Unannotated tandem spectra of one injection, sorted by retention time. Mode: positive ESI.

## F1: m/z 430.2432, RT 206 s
[99.0425,8]; [115.0380,15]; [123.1145,11];
[159.0631,27]; [176.0907,9]; [216.1194,100];
[217.1249,11]; [242.1285,5]; [430.2437,13]

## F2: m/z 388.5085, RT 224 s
[178.1174,19]; [196.1290,2]; [205.1293,100];
[206.1327,13]

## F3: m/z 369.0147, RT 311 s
[258.4756,24]; [267.4845,23]; [288.4827,57];
[297.4873,42]; [329.1889,100]

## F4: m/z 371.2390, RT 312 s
[58.9612,3]; [329.1904,13]; [330.1967,3];
[369.2987,2]; [371.2394,100]

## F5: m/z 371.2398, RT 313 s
[58.9625,2]; [276.4885,4]; [279.4762,3];
[288.4863,3]; [297.4872,6]; [306.4924,2];
[307.4876,2]; [308.4874,2]; [329.1902,16];
[371.2394,100]

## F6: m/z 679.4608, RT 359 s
[679.4608,100]

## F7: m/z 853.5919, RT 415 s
[851.5427,5]; [853.5881,100]

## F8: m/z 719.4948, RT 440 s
[719.3664,1]; [719.4941,100]

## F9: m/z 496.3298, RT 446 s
[496.3309,100]

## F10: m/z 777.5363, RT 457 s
[777.4151,1]; [777.5347,100]

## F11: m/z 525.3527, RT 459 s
[341.3025,4]; [523.3501,4]; [525.3511,100]

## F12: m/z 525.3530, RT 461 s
[341.3116,5]; [507.4148,5]; [522.3447,4];
[522.8517,3]; [525.3521,100]

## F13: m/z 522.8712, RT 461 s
[522.3388,69]; [522.8391,100]

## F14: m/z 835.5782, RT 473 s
[835.5766,100]

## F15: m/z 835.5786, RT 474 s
[157.1190,1]; [835.5780,100]

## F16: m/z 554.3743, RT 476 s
[553.8508,3]; [554.3721,100]; [554.8731,64]

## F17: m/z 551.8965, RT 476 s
[117.0896,100]

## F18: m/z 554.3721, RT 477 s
[551.3583,2]; [552.3524,2]; [554.3734,100]

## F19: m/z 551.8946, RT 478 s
[99.0790,100]

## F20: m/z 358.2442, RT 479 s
[146.9715,38]; [163.9860,31]; [164.9819,100];
[178.9606,18]; [221.0085,16]; [239.0184,12];
[309.1505,11]; [310.1696,13]; [311.1671,30];
[327.1608,20]; [328.1840,25]; [329.1790,55];
[346.1888,16]; [347.1900,43]

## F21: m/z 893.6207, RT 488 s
[157.1207,1]; [893.6214,100]

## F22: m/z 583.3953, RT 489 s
[582.3936,3]; [583.3920,100]; [583.8950,73]

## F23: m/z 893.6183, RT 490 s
[893.6206,100]

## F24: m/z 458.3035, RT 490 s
[203.1072,7]; [458.3040,100]

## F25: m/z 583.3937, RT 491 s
[558.0181,1]; [580.8904,2]; [581.4014,1];
[583.3946,100]

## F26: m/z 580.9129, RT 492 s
[578.6630,100]

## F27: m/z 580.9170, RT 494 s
[389.2541,71]; [447.3025,100]

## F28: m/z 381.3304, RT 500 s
[111.0379,13]; [113.0157,5]; [127.0298,13];
[129.0467,33]; [130.0471,6]; [145.0409,21];
[146.0400,4]; [347.2827,10]; [363.3188,23];
[365.2991,7]; [381.3300,100]

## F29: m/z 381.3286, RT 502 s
[111.0353,11]; [129.0468,11]; [145.0408,21];
[347.2869,5]; [363.3210,16]; [364.3156,4];
[365.2985,11]; [381.3307,100]

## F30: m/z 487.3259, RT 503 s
[487.3251,100]; [487.8254,54]

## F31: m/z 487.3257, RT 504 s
[484.3195,6]; [487.3236,100]

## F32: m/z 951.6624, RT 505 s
[157.1206,1]; [951.6616,100]

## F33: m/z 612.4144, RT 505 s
[330.1840,2]; [609.3450,7]; [609.4058,2];
[610.3562,2]; [612.4139,100]

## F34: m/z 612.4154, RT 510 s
[609.3408,21]; [610.3508,16]; [612.4156,100]

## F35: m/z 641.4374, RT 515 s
[640.4194,5]; [640.9140,5]; [641.4378,100];
[641.9369,87]

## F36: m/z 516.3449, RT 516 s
[513.8420,2]; [516.3475,100]

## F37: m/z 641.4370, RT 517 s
[641.4363,100]

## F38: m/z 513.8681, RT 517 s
[513.3541,100]

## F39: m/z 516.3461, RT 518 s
[341.3070,1]; [516.3468,100]

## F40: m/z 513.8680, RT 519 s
[513.3453,100]

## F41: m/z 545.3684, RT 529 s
[429.2821,2]; [524.3373,2]; [543.4143,2];
[545.3676,100]

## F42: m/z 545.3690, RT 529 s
[524.3470,1]; [524.8476,2]; [542.5628,1];
[543.4183,1]; [545.3684,100]

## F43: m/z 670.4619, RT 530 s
[311.2959,2]; [667.4490,1]; [670.4589,100]

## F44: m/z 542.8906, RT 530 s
[157.1205,100]; [524.3378,90]

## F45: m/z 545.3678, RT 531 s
[157.1217,1]; [331.2165,1]; [524.3458,1];
[524.8418,1]; [542.3540,1]; [545.3683,100]

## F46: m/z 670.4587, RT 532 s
[117.0913,2]; [311.2910,1]; [447.2959,1];
[505.3340,1]; [670.4579,100]

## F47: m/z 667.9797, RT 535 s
[117.0903,100]

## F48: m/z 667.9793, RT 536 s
[311.2987,100]

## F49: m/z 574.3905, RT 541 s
[574.3890,100]; [574.8894,65]

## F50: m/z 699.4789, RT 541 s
[696.6282,2]; [699.4784,100]

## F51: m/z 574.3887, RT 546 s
[157.1199,1]; [553.8663,1]; [571.4009,1];
[574.3888,100]

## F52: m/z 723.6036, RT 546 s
[131.0720,3]; [721.4605,3]; [723.6029,100]

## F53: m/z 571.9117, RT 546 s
[157.1215,100]; [353.2307,57]; [553.3651,92];
[553.8686,57]

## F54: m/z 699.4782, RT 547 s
[117.0898,1]; [186.1251,1]; [215.1664,1];
[355.2997,3]; [384.3250,27]; [385.3270,5];
[386.3327,2]; [401.3526,12]; [402.3595,3];
[505.3382,3]; [665.5980,5]; [666.6105,3];
[699.4777,100]

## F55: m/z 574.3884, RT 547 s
[553.3727,2]; [574.3889,100]

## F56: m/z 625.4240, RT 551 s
[331.9555,1]; [351.9596,1]; [393.9735,2];
[413.9758,2]; [415.9726,2]; [455.9873,2];
[475.9945,2]; [477.9887,5]; [540.0073,12];
[541.0119,2]; [558.0188,5]; [622.0303,100];
[623.0331,23]; [625.4230,4]

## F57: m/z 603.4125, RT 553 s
[157.1184,3]; [600.6483,11]; [601.4660,4];
[601.6409,6]; [603.4112,100]

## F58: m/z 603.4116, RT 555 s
[99.0796,1]; [157.1210,1]; [582.3832,2];
[582.8822,1]; [600.6436,3]; [601.4711,1];
[601.6454,1]; [603.4102,100]

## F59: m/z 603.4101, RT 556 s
[99.0796,1]; [157.1198,1]; [582.3896,1];
[582.8821,1]; [600.6411,1]; [601.6509,1];
[603.4097,100]

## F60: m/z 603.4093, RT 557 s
[99.0802,1]; [157.1204,2]; [582.3782,1];
[582.8867,1]; [600.6406,1]; [601.6515,1];
[603.4090,100]

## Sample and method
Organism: Mus musculus
Instrument: impact
Study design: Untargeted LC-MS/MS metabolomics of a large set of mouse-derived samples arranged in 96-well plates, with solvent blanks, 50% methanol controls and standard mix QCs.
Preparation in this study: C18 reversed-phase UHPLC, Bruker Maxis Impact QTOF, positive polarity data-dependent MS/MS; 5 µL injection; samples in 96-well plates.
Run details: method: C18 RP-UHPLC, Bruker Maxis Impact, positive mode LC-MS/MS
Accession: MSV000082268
